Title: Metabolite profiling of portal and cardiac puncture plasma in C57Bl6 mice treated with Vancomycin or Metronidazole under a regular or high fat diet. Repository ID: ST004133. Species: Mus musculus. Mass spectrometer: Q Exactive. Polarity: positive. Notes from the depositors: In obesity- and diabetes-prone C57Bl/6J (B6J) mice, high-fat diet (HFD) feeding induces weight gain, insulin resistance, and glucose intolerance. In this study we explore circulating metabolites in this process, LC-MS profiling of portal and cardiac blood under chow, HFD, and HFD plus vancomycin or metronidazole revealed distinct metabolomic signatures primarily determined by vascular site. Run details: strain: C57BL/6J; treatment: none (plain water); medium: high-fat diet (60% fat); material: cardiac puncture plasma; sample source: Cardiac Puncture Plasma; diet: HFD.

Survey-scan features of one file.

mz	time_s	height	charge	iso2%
112.050	367	4.1e6	1	1
300.197	367	3.0e6	1	5
455.185	367	3.3e6	1	3
79.021	368	2.5e7	1	-
74.096	368	4.4e6	1	-
223.106	368	2.8e6	-	-
173.106	368	2.7e6	1	-
74.096	370	5.1e6	-	-
79.021	370	2.3e7	1	-
150.057	371	3.3e6	1	-
104.061	373	1.1e7	-	-
543.236	373	3.3e6	1	-
187.021	374	1.0e8	1	-
228.047	374	3.5e7	-	-
103.053	374	4.7e6	-	-
104.061	374	1.9e7	1	-
417.128	374	3.2e6	-	-
204.048	374	7.0e9	1	4
245.073	374	1.4e8	-	-
222.058	374	7.5e6	-	-
121.087	375	5.9e6	-	-
229.051	375	4.8e6	-	-
246.077	375	1.6e7	-	-
167.015	375	5.0e6	-	-
189.017	375	4.5e6	-	-
329.061	375	1.3e8	1	9
247.069	375	6.7e6	-	-
230.083	376	3.4e6	-	-
579.089	376	5.3e6	1	-
704.100	376	4.7e6	1	19
126.021	377	2.6e8	1	4
251.035	378	3.2e7	1	9
501.063	378	3.4e6	-	-
79.021	378	1.8e7	1	5
135.080	378	5.8e6	1	-
526.290	378	5.6e6	1	-
148.003	379	9.4e6	-	-
135.080	379	7.1e6	1	-
74.096	379	5.4e6	-	-
502.290	379	5.3e6	1	5
